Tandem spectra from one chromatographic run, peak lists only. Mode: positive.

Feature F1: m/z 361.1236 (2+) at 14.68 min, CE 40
BEGIN PEAKS
161.5754 [100]
165.6246 [82]
225.4225 [79]
714.8400 [90]
END PEAKS

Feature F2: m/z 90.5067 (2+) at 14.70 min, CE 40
BEGIN PEAKS
50.6786 [85]
83.4541 [100]
86.8960 [77]
121.3406 [79]
142.3210 [94]
151.2586 [88]
159.4729 [83]
END PEAKS

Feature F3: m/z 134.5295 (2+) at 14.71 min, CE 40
BEGIN PEAKS
90.0008 [55]
91.0006 [31]
99.0060 [100]
99.5078 [6]
100.0058 [66]
101.5086 [25]
102.5083 [14]
108.0115 [15]
109.0109 [6]
110.5139 [15]
111.5142 [9]
119.9573 [19]
120.9648 [12]
121.9570 [10]
122.9649 [6]
137.9673 [17]
139.9672 [6]
142.9731 [5]
END PEAKS

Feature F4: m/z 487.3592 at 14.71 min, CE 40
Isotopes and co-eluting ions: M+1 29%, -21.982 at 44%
BEGIN PEAKS
64.0071 [5]
74.9609 [5]
103.0563 [4]
306.2205 [6]
369.4089 [5]
487.3643 [100]
END PEAKS

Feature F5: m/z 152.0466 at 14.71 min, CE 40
BEGIN PEAKS
78.9987 [5]
88.0043 [83]
89.0020 [22]
97.0095 [100]
98.0072 [27]
100.0143 [4]
106.0146 [10]
111.0201 [12]
112.0177 [4]
115.9638 [25]
116.9719 [10]
117.9594 [6]
133.9745 [16]
135.9697 [4]
138.9797 [6]
END PEAKS

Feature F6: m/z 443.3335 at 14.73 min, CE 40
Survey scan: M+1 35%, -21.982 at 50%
BEGIN PEAKS
51.9634 [2]
71.0728 [2]
82.9985 [2]
86.0965 [17]
93.0368 [3]
124.9998 [2]
163.0160 [2]
174.9904 [2]
277.0216 [2]
297.1247 [2]
310.3217 [2]
424.3971 [3]
425.3989 [3]
443.3341 [100]
END PEAKS

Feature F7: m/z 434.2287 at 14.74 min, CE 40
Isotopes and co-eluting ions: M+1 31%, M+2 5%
BEGIN PEAKS
59.0315 [25]
61.0106 [25]
62.9901 [6]
69.0701 [5]
73.0470 [10]
75.0262 [26]
77.0417 [100]
79.0210 [31]
81.0004 [5]
86.0966 [11]
91.0575 [60]
93.0367 [58]
95.0160 [11]
100.0574 [8]
105.0732 [11]
114.0732 [5]
411.2132 [19]
434.2288 [6]
END PEAKS

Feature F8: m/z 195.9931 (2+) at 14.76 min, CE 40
BEGIN PEAKS
51.9402 [20]
67.9350 [19]
68.9429 [42]
84.9379 [15]
85.9454 [14]
95.0492 [43]
102.9483 [60]
113.9638 [15]
118.9431 [19]
125.9639 [40]
131.9746 [18]
143.9746 [38]
149.9614 [40]
155.9745 [100]
167.0709 [16]
167.9726 [36]
172.9779 [19]
178.9908 [33]
END PEAKS

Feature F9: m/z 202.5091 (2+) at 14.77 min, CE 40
BEGIN PEAKS
84.9667 [97]
161.0812 [100]
185.3316 [80]
267.1975 [90]
276.0836 [87]
END PEAKS

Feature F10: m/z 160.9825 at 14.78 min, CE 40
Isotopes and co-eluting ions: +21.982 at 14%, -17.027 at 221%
BEGIN PEAKS
93.9029 [100]
END PEAKS

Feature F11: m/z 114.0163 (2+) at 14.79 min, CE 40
BEGIN PEAKS
59.1966 [7]
60.0450 [9]
71.0291 [100]
74.0602 [45]
80.0344 [53]
82.5371 [12]
83.0606 [46]
90.0009 [50]
91.0007 [76]
91.2077 [10]
99.0059 [73]
100.0062 [52]
101.5089 [13]
119.9573 [9]
121.9577 [10]
121.9663 [26]
137.9683 [14]
181.3896 [8]
END PEAKS

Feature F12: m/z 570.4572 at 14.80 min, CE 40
BEGIN PEAKS
57.0702 [83]
60.0534 [56]
71.0853 [71]
89.0596 [100]
426.2607 [73]
547.4899 [83]
END PEAKS

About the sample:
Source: Canis lupus familiaris
Mass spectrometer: Thermo Q Exactive Orbitrap
Sample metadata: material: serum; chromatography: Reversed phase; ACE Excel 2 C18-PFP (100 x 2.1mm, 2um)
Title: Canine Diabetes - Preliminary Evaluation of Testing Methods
